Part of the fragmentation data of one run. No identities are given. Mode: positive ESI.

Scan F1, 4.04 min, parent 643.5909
121.015 5; 137.010 9; 139.026 5; 153.004 15; 154.006 3; 155.021 42; 156.019 4; 156.999 4; 171.015 100; 172.016 19; 173.012 5; 189.025 6; 391.304 35; 392.311 6; 643.592 63

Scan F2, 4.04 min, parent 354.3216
75.026 7; 77.006 18; 77.039 10; 79.020 100; 81.001 8; 93.037 21; 95.017 47; 97.031 26; 99.064 13; 113.027 14; 117.074 44; 129.072 7; 131.089 26; 135.083 9; 147.085 15; 295.282 20; 313.257 8; 313.293 48; 331.304 76; 332.309 11; 349.309 9; 354.319 10

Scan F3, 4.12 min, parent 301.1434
83.083 4; 91.057 2; 95.005 2; 113.033 3; 147.041 3; 150.881 1; 159.089 4; 161.085 2; 167.062 2; 169.032 2; 194.057 3; 229.030 2; 231.011 2; 240.246 6; 242.126 2; 245.077 16; 263.084 2; 269.005 1; 285.024 2; 301.139 100

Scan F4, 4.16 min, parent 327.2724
77.004 30; 79.020 21; 80.945 5; 81.017 4; 95.016 96; 95.085 4; 96.017 21; 113.027 43; 117.073 7; 135.083 6; 136.976 5; 145.070 5; 146.076 5; 147.087 6; 187.125 5; 190.131 5; 193.141 4; 247.239 4; 249.259 4; 309.264 18; 310.304 4; 327.272 100

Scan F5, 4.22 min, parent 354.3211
75.025 9; 77.005 13; 79.020 100; 80.022 9; 93.037 19; 95.016 27; 97.031 21; 99.062 12; 103.058 10; 111.065 7; 113.027 7; 113.076 8; 115.058 7; 117.074 27; 131.090 15; 135.083 10; 147.081 7; 313.290 46; 314.298 7; 331.305 50; 332.305 11; 349.318 7

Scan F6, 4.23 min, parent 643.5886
121.015 6; 137.009 14; 139.026 4; 153.005 22; 155.020 39; 156.022 5; 156.999 5; 171.015 100; 172.016 11; 173.014 6; 189.026 7; 391.306 31; 392.308 7; 407.298 3; 643.591 44

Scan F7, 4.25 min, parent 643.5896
121.013 3; 137.009 8; 139.024 4; 153.004 20; 155.020 46; 156.020 5; 157.000 4; 171.015 100; 172.016 12; 173.012 4; 189.026 4; 391.307 30; 392.304 6; 643.592 46

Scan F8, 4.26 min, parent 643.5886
137.009 13; 139.025 6; 153.004 19; 155.021 44; 156.021 4; 157.000 5; 171.015 100; 172.016 12; 172.994 4; 189.025 5; 391.307 28; 392.305 6; 393.306 3; 407.303 3; 643.592 64

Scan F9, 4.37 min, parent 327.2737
77.003 38; 78.005 3; 80.998 3; 95.017 100; 95.085 3; 96.017 9; 97.033 6; 98.032 3; 109.103 3; 113.027 28; 114.127 4; 115.025 4; 117.038 8; 134.990 3; 187.117 5; 231.182 4; 267.097 5; 291.266 4; 310.311 7; 327.273 26

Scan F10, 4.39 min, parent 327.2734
77.004 32; 79.019 6; 79.050 6; 95.016 100; 96.998 5; 113.028 25; 114.024 5; 115.059 4; 116.003 4; 118.033 4; 145.072 5; 163.118 3; 169.198 4; 170.921 5; 173.095 3; 184.212 4; 211.148 4; 231.173 3; 309.268 6; 310.262 6; 317.245 8; 327.270 30

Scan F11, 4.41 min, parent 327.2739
77.004 42; 78.003 4; 79.019 11; 83.083 5; 95.016 100; 113.027 34; 114.024 4; 115.023 3; 117.036 5; 118.035 4; 125.039 3; 129.074 5; 131.039 13; 145.076 8; 169.107 4; 174.041 3; 266.955 4; 309.241 4; 310.293 4; 317.259 3; 318.261 5; 327.273 22

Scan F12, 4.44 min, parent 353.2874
75.023 9; 77.005 18; 77.041 7; 79.020 100; 91.056 5; 93.037 23; 95.016 25; 97.032 28; 99.060 12; 113.027 15; 117.074 31; 131.089 14; 135.087 6; 143.090 6; 147.086 12; 149.099 6; 167.112 6; 222.057 5; 289.253 5; 295.282 15; 313.293 12; 331.304 35

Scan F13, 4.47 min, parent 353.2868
75.026 4; 77.002 7; 77.041 14; 79.020 100; 91.057 5; 93.036 18; 95.016 33; 97.032 20; 97.047 10; 99.063 10; 101.041 4; 107.051 4; 113.027 11; 113.079 4; 115.057 10; 117.075 30; 131.087 9; 135.085 8; 147.081 4; 295.281 6; 313.294 20; 331.302 27

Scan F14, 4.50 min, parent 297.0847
73.046 50; 91.058 67; 98.053 17; 119.081 35; 154.051 20; 182.981 21; 196.974 27; 211.016 27; 223.034 16; 225.045 100; 226.986 18; 227.023 17; 228.027 16; 230.009 26; 247.971 18; 248.990 19; 253.231 22; 255.130 25; 267.000 78; 281.061 63; 283.031 92; 284.026 17

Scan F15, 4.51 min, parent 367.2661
81.068 4; 91.058 4; 121.100 4; 151.008 4; 164.158 3; 186.998 2; 214.952 3; 217.036 3; 226.177 3; 226.973 3; 248.992 3; 283.028 11; 284.027 6; 285.046 6; 286.009 3; 286.048 5; 287.023 3; 289.030 4; 299.062 4; 310.903 3; 327.198 4; 367.267 100

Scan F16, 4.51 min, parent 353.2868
75.023 9; 77.003 24; 79.020 100; 80.996 6; 93.037 29; 95.015 26; 97.031 23; 97.048 6; 99.064 7; 111.048 10; 113.026 14; 115.056 8; 117.073 32; 131.090 22; 135.083 11; 145.105 16; 149.102 7; 161.100 7; 295.278 11; 313.293 47; 331.303 17; 353.286 8

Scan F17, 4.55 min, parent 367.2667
125.133 41; 125.971 55; 141.074 33; 149.055 100; 156.136 47; 161.131 56; 179.068 31; 183.037 56; 208.941 38; 230.982 25; 236.976 28; 237.102 30; 249.096 39; 266.909 33; 286.013 24; 326.975 51; 349.235 50; 359.233 29

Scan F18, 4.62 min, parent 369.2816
73.046 41; 91.059 66; 95.017 100; 97.034 35; 109.062 57; 117.043 62; 118.969 26; 120.982 28; 131.070 48; 143.087 32; 159.090 30; 169.019 27; 169.039 34; 172.992 32; 180.993 34; 266.997 92; 268.969 41; 285.015 61; 287.234 30; 329.163 53; 340.850 27; 351.260 34

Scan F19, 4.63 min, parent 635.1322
109.070 1; 118.969 1; 133.083 1; 146.080 1; 166.999 1; 178.127 1; 184.076 1; 224.071 1; 270.148 1; 301.101 1; 304.261 17; 305.264 4; 335.263 1; 353.266 11; 359.072 1; 407.310 1; 532.280 1; 576.417 1; 581.332 1; 617.110 1; 633.474 1; 635.132 100

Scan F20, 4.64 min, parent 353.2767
73.000 7; 77.003 16; 77.042 8; 79.020 100; 93.036 29; 95.017 41; 97.033 18; 99.063 12; 101.040 9; 103.060 9; 113.079 7; 117.075 32; 129.073 8; 131.090 8; 135.086 12; 147.085 20; 153.092 8; 185.143 7; 295.279 16; 313.293 47; 331.303 38; 349.315 8

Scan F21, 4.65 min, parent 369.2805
73.039 47; 79.053 38; 84.995 56; 91.060 42; 97.102 41; 117.001 42; 156.105 42; 167.056 48; 170.981 45; 175.005 50; 225.043 37; 249.191 36; 268.986 64; 271.132 70; 277.186 50; 285.013 100; 299.061 39; 303.014 48; 328.234 44; 352.287 42; 355.067 61; 359.289 38

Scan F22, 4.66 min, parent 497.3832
85.101 3; 136.979 3; 153.004 2; 155.023 12; 156.000 3; 157.006 4; 161.094 3; 171.018 7; 191.016 3; 224.091 2; 230.899 4; 239.107 3; 254.828 2; 283.175 2; 289.110 2; 361.232 2; 378.214 3; 407.177 2; 475.188 3; 475.408 2; 479.280 2; 497.382 100

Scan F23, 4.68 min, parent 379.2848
77.005 10; 81.067 8; 95.015 16; 106.924 13; 109.101 8; 112.043 11; 117.992 6; 130.941 7; 130.997 7; 140.984 8; 157.017 6; 159.015 9; 184.952 13; 187.024 8; 195.007 10; 227.966 6; 244.966 11; 301.142 7; 332.054 7; 361.155 5; 363.264 5; 379.284 100

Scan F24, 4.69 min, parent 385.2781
82.028 5; 92.046 4; 109.038 5; 118.024 6; 119.069 4; 142.950 4; 143.014 100; 154.972 5; 157.031 12; 163.072 4; 172.046 6; 173.973 5; 199.080 10; 226.038 8; 241.128 7; 243.047 4; 265.004 4; 269.156 5; 316.231 5; 325.327 5; 345.211 8; 385.276 30

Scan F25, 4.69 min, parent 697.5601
171.013 4; 188.032 16; 201.043 3; 215.048 4; 243.050 4; 257.059 3; 287.111 3; 353.272 5; 367.270 8; 368.264 4; 426.287 3; 445.275 4; 455.299 91; 456.302 29; 457.299 8; 469.310 9; 470.311 4; 610.488 3; 679.550 7; 680.549 7; 697.563 100

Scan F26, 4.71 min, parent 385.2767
85.090 8; 111.082 5; 114.092 9; 134.993 6; 137.063 8; 143.014 100; 144.015 15; 157.030 17; 161.029 5; 171.039 10; 184.890 8; 189.085 5; 199.083 14; 213.093 13; 224.043 8; 244.167 7; 255.136 5; 267.116 6; 297.195 6; 299.149 6; 324.332 5; 354.121 6

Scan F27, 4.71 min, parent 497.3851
107.086 4; 128.040 3; 131.087 3; 137.009 3; 137.130 3; 138.012 2; 149.064 3; 153.001 2; 153.052 2; 171.014 9; 172.019 2; 199.138 5; 248.975 3; 255.256 3; 261.999 3; 320.801 2; 351.215 2; 391.308 5; 432.143 2; 456.314 3; 479.280 3; 497.386 100

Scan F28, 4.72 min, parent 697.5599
174.014 3; 188.031 10; 215.056 6; 216.025 6; 216.068 3; 353.267 5; 367.268 7; 369.278 6; 426.295 5; 445.284 3; 455.299 100; 456.298 25; 457.301 4; 469.317 3; 483.329 3; 511.369 4; 525.390 4; 679.553 6; 680.575 3; 697.563 74

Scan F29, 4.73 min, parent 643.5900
137.009 13; 153.004 17; 155.020 42; 156.021 3; 157.000 6; 171.015 100; 172.015 10; 173.014 4; 189.025 6; 391.307 33; 392.307 8; 643.591 44

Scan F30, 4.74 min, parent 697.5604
188.031 9; 201.034 3; 202.045 3; 243.051 6; 285.096 5; 286.141 4; 299.143 4; 367.262 8; 429.269 3; 455.299 100; 456.304 25; 469.316 5; 511.364 9; 567.419 4; 679.545 10; 680.555 4; 697.566 86

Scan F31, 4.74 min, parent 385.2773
92.053 5; 114.011 8; 115.009 5; 116.997 7; 130.106 7; 140.161 5; 143.016 100; 144.019 15; 155.088 5; 157.031 5; 199.075 6; 200.083 6; 207.175 8; 225.041 5; 242.938 6; 243.182 5; 259.163 6; 277.258 11; 283.168 7; 316.002 7; 353.137 4; 378.129 5

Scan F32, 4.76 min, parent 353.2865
75.025 6; 77.004 4; 77.041 6; 79.020 100; 91.059 5; 93.038 21; 95.016 32; 97.032 21; 99.061 4; 103.058 15; 111.114 4; 113.078 7; 115.057 11; 117.074 32; 131.089 13; 135.084 5; 145.105 3; 147.086 18; 268.985 4; 313.293 20; 331.303 18; 349.317 8

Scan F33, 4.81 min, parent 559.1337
85.029 1; 91.058 1; 93.071 1; 109.068 1; 127.077 1; 128.111 1; 142.938 1; 201.085 1; 229.045 1; 239.189 1; 243.184 1; 271.981 1; 281.987 1; 285.034 1; 288.996 1; 301.061 1; 331.303 1; 373.106 1; 427.302 1; 462.181 2; 553.218 1; 559.133 100

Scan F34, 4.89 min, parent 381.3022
79.024 12; 105.038 9; 105.070 10; 116.988 5; 130.049 6; 147.080 5; 151.008 4; 163.111 4; 170.981 4; 185.897 7; 208.999 8; 211.084 8; 229.113 8; 281.317 7; 282.274 6; 294.071 6; 315.267 7; 333.275 6; 334.810 4; 341.217 4; 364.150 6; 381.297 100

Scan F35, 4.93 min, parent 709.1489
77.003 6; 115.965 4; 131.009 5; 131.084 7; 136.991 4; 143.004 5; 157.001 6; 191.004 4; 221.012 5; 269.002 5; 282.021 5; 283.281 4; 331.305 18; 353.277 16; 377.785 6; 381.299 66; 388.230 9; 524.410 17; 524.914 15; 525.414 6; 691.593 6; 709.153 100

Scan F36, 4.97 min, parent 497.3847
133.068 1; 140.070 5; 153.009 2; 155.019 3; 156.141 1; 166.868 2; 171.015 12; 173.010 1; 177.100 2; 204.994 2; 223.117 1; 253.107 2; 255.060 1; 330.150 1; 352.118 1; 355.054 1; 381.287 1; 391.310 1; 421.282 1; 441.214 1; 442.224 2; 497.383 100

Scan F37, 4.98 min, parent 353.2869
75.024 7; 77.038 9; 79.020 100; 95.014 20; 97.030 22; 103.058 14; 111.121 10; 113.024 11; 113.079 7; 117.073 24; 126.065 6; 131.091 24; 135.084 9; 145.107 8; 147.087 25; 147.120 6; 164.124 6; 289.244 6; 295.286 15; 313.291 64; 331.304 38; 349.319 12

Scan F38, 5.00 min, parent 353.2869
75.028 11; 77.004 15; 77.039 17; 79.019 100; 85.046 10; 93.037 20; 95.015 57; 95.059 8; 97.030 18; 111.053 18; 113.078 8; 115.054 10; 117.074 55; 129.073 11; 131.089 24; 135.084 8; 147.084 11; 149.094 10; 295.272 8; 313.293 42; 331.306 64; 349.310 7

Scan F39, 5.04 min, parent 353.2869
75.024 15; 77.002 7; 77.043 10; 79.020 100; 80.999 19; 93.037 20; 95.016 54; 97.031 21; 99.062 11; 102.040 7; 103.061 7; 111.049 8; 113.027 14; 117.074 35; 131.092 10; 135.086 18; 145.106 7; 222.061 7; 295.290 6; 313.291 15; 331.297 17; 349.315 8

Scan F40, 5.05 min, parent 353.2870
75.024 16; 77.004 9; 79.020 100; 93.041 16; 95.017 44; 96.993 7; 97.032 21; 99.062 11; 103.057 13; 113.027 12; 115.009 7; 115.059 11; 117.073 32; 127.098 6; 129.072 7; 131.090 24; 147.086 13; 293.269 7; 295.283 15; 313.290 47; 331.300 45; 349.312 17

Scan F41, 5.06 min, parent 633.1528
91.058 1; 225.044 1; 227.040 1; 287.010 1; 301.059 1; 303.060 1; 357.070 1; 358.072 1; 373.103 1; 375.099 1; 633.153 100

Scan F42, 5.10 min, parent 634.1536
225.043 1; 227.039 1; 303.055 1; 360.071 1; 376.093 1; 634.153 100

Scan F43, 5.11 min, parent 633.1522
115.958 1; 140.075 1; 167.054 1; 169.051 1; 228.040 1; 231.991 1; 269.053 1; 270.982 1; 285.034 1; 301.060 2; 302.843 1; 303.041 1; 321.207 1; 350.110 1; 357.066 2; 381.303 1; 437.320 1; 469.944 1; 501.848 1; 633.154 100

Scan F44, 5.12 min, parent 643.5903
137.008 7; 139.023 3; 153.005 16; 155.021 30; 156.021 4; 157.000 4; 171.015 100; 172.014 6; 173.008 3; 189.026 4; 391.307 30; 392.311 5; 643.590 49

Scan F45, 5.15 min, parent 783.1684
91.057 1; 204.955 1; 225.052 1; 227.036 1; 228.836 1; 277.903 1; 283.049 1; 357.073 1; 359.072 1; 433.082 1; 455.415 1; 753.363 1; 753.699 1; 764.577 1; 767.336 1; 767.549 1; 767.724 1; 770.623 1; 783.171 100

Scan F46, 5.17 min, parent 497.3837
80.948 2; 97.100 2; 120.090 2; 122.016 2; 139.027 2; 140.070 2; 155.020 12; 156.135 3; 163.010 3; 167.151 2; 171.015 22; 171.992 2; 174.028 2; 184.104 2; 223.127 2; 410.304 2; 441.225 2; 442.221 2; 456.329 2; 475.400 8; 476.408 2; 497.383 100

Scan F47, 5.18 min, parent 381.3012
92.057 11; 95.082 10; 109.106 10; 116.014 9; 169.030 5; 204.015 4; 209.998 6; 212.117 4; 217.098 9; 224.092 5; 250.047 5; 259.129 6; 322.079 4; 364.248 4; 381.299 100

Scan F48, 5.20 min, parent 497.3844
97.065 1; 121.039 1; 121.101 2; 139.026 1; 145.096 2; 151.144 1; 155.019 7; 169.043 1; 171.016 17; 172.014 2; 172.119 2; 172.988 1; 176.896 2; 184.889 1; 223.115 2; 239.107 1; 286.821 2; 452.299 1; 463.335 1; 475.400 4; 483.290 1; 497.382 100

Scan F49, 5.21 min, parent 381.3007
79.020 8; 117.072 9; 129.050 11; 130.052 11; 137.061 8; 137.099 7; 143.091 5; 147.013 6; 153.031 6; 155.001 5; 163.102 7; 168.058 6; 173.133 4; 187.043 6; 187.908 5; 219.263 4; 271.198 7; 289.112 4; 291.115 5; 338.332 5; 365.215 4; 381.299 100

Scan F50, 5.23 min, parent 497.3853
87.042 4; 95.083 4; 121.013 4; 139.026 4; 139.115 3; 155.022 9; 170.964 4; 171.017 34; 173.019 3; 199.161 4; 224.154 3; 310.824 5; 350.169 3; 367.169 4; 379.853 5; 384.854 3; 391.301 3; 394.322 3; 433.771 3; 462.350 5; 475.394 14; 497.381 100

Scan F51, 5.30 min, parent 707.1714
77.003 1; 91.062 1; 101.057 1; 165.108 1; 191.906 1; 223.062 2; 224.067 1; 225.039 1; 225.065 1; 227.040 1; 300.070 1; 301.055 1; 355.047 1; 357.031 1; 358.068 1; 362.029 1; 371.164 1; 372.169 2; 373.080 1; 401.149 1; 440.015 1; 707.171 100

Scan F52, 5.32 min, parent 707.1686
73.027 1; 73.044 1; 75.044 1; 95.018 1; 117.087 1; 184.891 1; 226.039 1; 227.042 2; 299.065 1; 300.075 1; 301.053 2; 357.074 2; 358.056 1; 363.021 1; 374.101 2; 432.097 1; 437.198 1; 510.771 1; 546.719 1; 597.326 1; 691.612 1; 707.173 100

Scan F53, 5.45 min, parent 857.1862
190.904 1; 204.988 1; 225.041 1; 231.080 1; 285.008 1; 286.003 1; 300.069 1; 303.050 1; 355.065 1; 357.031 1; 358.068 1; 359.072 1; 379.026 1; 449.109 1; 759.980 1; 780.502 1; 857.187 100

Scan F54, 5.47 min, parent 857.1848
168.059 1; 223.068 1; 224.077 1; 225.042 2; 227.041 1; 228.042 1; 287.009 1; 302.068 1; 303.064 1; 303.150 1; 357.056 1; 359.068 1; 374.116 1; 385.335 1; 455.298 1; 475.197 1; 498.005 1; 499.986 1; 827.490 1; 857.189 100

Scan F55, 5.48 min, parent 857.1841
73.049 2; 91.059 2; 160.993 1; 184.888 1; 223.066 1; 225.054 2; 281.096 1; 285.031 1; 287.006 1; 300.068 1; 301.054 2; 330.840 1; 355.069 2; 375.090 1; 431.089 1; 433.259 1; 597.447 1; 644.131 1; 753.573 1; 764.891 1; 845.972 1; 857.186 100

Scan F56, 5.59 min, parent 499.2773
90.980 3; 147.119 3; 148.193 3; 152.957 3; 153.005 3; 155.020 17; 157.004 8; 162.911 6; 171.014 31; 171.999 3; 172.026 3; 184.890 5; 189.028 3; 197.075 3; 223.117 4; 309.979 3; 391.307 6; 416.974 3; 418.848 3; 448.086 3; 475.405 4; 499.275 100

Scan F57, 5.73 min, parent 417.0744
73.046 6; 82.051 12; 134.972 9; 136.083 7; 153.945 10; 168.057 7; 175.024 8; 207.033 7; 223.064 39; 224.068 20; 225.043 100; 226.045 36; 227.024 31; 228.029 12; 298.296 7; 298.952 8; 299.061 20; 316.899 6; 328.990 10; 344.972 8; 352.930 11; 404.952 8

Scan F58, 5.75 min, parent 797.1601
115.969 10; 121.094 6; 159.992 6; 163.001 7; 181.133 8; 208.918 8; 227.202 13; 252.018 7; 264.954 8; 282.942 9; 307.166 6; 316.092 6; 411.224 6; 418.280 10; 503.361 6; 571.577 6; 629.211 9; 631.383 6; 682.918 6; 722.492 6; 787.861 7; 797.164 100

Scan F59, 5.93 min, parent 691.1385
73.049 1; 95.084 1; 109.068 1; 168.062 1; 223.066 1; 226.049 2; 227.017 1; 227.046 1; 240.978 1; 285.019 1; 300.063 2; 301.059 3; 302.063 1; 303.058 1; 312.049 1; 353.270 1; 357.072 1; 359.069 1; 369.021 1; 437.190 1; 673.889 1; 691.141 100

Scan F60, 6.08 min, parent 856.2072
91.058 1; 225.042 1; 226.038 1; 227.043 1; 287.003 1; 299.062 1; 300.065 1; 301.060 2; 302.065 1; 356.072 1; 357.068 1; 358.065 1; 361.027 1; 362.023 1; 373.097 1; 374.101 1; 375.104 1; 431.090 1; 432.088 1; 449.115 1; 856.209 100

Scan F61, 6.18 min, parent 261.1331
90.978 4; 92.948 11; 110.961 8; 116.970 7; 117.981 4; 136.098 4; 137.060 4; 142.933 4; 152.985 5; 153.008 4; 170.997 23; 173.096 6; 176.000 6; 185.043 4; 194.014 11; 215.894 4; 228.066 7; 228.855 4; 228.897 9; 238.876 10; 251.908 10; 261.131 100

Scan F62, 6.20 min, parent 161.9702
90.032 11; 91.966 15; 108.943 7; 116.974 100; 120.947 12; 122.101 13; 122.925 6; 125.935 10; 134.983 17

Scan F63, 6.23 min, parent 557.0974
117.960 9; 132.095 13; 150.999 8; 163.001 12; 192.074 18; 194.009 11; 197.080 9; 216.927 9; 220.850 13; 273.147 8; 278.107 8; 281.169 10; 284.265 10; 318.103 9; 349.245 9; 411.982 10; 421.224 8; 441.243 14; 513.271 11; 517.093 10; 538.530 21; 557.100 100

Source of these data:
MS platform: Maxis II HD Bruker q-TOF
Run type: blank
Study: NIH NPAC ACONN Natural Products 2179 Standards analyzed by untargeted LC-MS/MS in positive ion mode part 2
